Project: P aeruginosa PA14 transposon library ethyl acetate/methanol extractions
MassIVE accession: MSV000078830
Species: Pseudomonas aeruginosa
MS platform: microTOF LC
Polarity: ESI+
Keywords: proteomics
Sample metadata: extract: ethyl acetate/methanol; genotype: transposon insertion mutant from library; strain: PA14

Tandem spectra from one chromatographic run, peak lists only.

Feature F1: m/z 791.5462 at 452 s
strong (>30%): 129.1051 130.1594
medium (5-30%): 129.0251 130.1069 132.1058 607.4099 608.3764 610.4377 663.4395 665.4534 685.4420 686.4399 687.4187
weak (<5%): 131.1670 496.2736 553.3481 704.6385

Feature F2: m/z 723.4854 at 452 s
strong (>30%): 685.4362
medium (5-30%): 439.2055 495.2643 551.3311 607.3864 663.4557 686.4363
weak (<5%): 182.1370 383.0503 383.1479 440.2059 441.2085 496.2636 552.3316 553.3528 608.3870 608.6122 664.4507 675.5048 687.4504 688.7010 692.8441 702.4237

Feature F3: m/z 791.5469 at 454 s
strong (>30%): 129.1018 130.1592
medium (5-30%): 112.0853 123.0856 126.1021 130.1076 131.1696 455.2399 495.2874 551.3398 607.3920 608.3984 664.4497 685.4073

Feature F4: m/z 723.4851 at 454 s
strong (>30%): 685.4340
medium (5-30%): 495.2648 551.3279 607.3837 686.4333
weak (<5%): 363.1426 383.1280 439.2050 496.2667 552.3311 608.3959 609.3983 663.4470 664.4692 686.7385 703.4781

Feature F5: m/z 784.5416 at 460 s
strong (>30%): 122.0978
medium (5-30%): 118.0818 123.0990 124.0886 495.2655 496.2500 551.3213 552.3298 607.3882
weak (<5%): 217.9462 288.1992 454.2762 707.4681 781.5182

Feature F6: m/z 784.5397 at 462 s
strong (>30%): 122.0985
medium (5-30%): 123.0983 124.0902 495.2681 551.3544 607.3804
weak (<5%): 213.0065 325.2228 496.2645 552.3195 609.1497 639.4396 663.5175 664.4372 685.4290

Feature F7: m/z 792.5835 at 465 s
strong (>30%): 129.1035 130.1603
medium (5-30%): 122.1053 127.0926 130.1067 131.1604 132.1723 137.1052 162.9954 177.0468 260.1628 261.1635 265.9859 274.1880 334.2391 424.3022 439.2020 498.2799 551.3357 685.4551

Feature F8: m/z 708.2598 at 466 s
strong (>30%): 667.2389 668.2449 669.2377
medium (5-30%): 219.0873 317.0353 318.0497 333.0503 335.0681 383.0916 399.1032 433.1180 477.1546 495.2710 551.3205 635.1766 651.2093 652.1989 653.2123 670.2319 671.2174 685.2440 686.2501
weak (<5%): 215.1520 251.0455 271.1993 315.0518 349.0582 363.0605 410.1073 415.1066 445.0373 573.2601 611.1709 613.1760 616.1402 654.2126

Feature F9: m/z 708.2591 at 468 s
strong (>30%): 667.2426 668.2484 669.2355
medium (5-30%): 130.9809 223.0489 273.1869 299.0265 300.0281 301.0278 315.0574 317.0450 319.0457 335.0701 383.0852 399.0797 417.3338 433.1186 445.0333 495.2621 596.1587 607.4129 608.3962 651.2092 653.2067 670.2454 671.2191 685.2524 686.2685 687.2586
weak (<5%): 175.9548 327.0423 333.0404 351.0644 385.0777 652.2170 663.4532

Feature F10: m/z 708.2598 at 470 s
strong (>30%): 333.0643 667.2393 668.2455 669.2395
medium (5-30%): 293.0023 299.0201 315.0645 316.1704 317.0400 321.2799 334.0871 335.0449 351.0630 383.0798 400.3587 411.1051 417.1118 425.2737 435.1309 460.3835 479.0742 496.2552 498.7487 499.0762 539.0635 551.3282 595.1497 607.4131 611.1598 652.2025 653.2023 665.7347 669.7206 670.2413 671.1985 685.2527

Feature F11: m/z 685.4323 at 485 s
strong (>30%): 685.4257
medium (5-30%): 247.1988 260.1519 351.1310 355.0957 470.4031 615.4927 683.4417
weak (<5%): 617.4973 618.4974

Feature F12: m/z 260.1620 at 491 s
strong (>30%): 260.1605
medium (5-30%): 146.0546 147.0654 175.0613 186.0609 188.0695
weak (<5%): 119.0733 154.0623 158.0566 162.0511 172.0730 176.0540 187.0566 201.0642 244.1220 258.1369

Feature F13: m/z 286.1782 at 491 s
strong (>30%): 175.0622 186.0494 286.1750
medium (5-30%): 132.0464 147.0663 170.0589 174.0504 176.0690 187.0629 188.0679 189.0769 270.1843
weak (<5%): 103.0565 146.0655 148.0384 177.0704 196.1328 210.0931 212.1121 244.1519 266.2950 272.2004

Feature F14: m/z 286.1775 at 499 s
strong (>30%): 175.0609 186.0535 286.1760
medium (5-30%): 147.0681 174.0521 187.0577 188.0689 189.0829 200.0759 202.0820
weak (<5%): 113.0654 146.0598 148.0696 158.0757 159.0613 161.0790 164.0698 184.0853 185.0812 190.0834 198.0838 268.1640 268.2649 284.3148

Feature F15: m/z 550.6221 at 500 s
strong (>30%): 550.6296
medium (5-30%): 141.0956 158.9665 172.1184 192.9945 215.1121 233.1148 298.3350 509.4455 547.3796 548.2589 548.6171
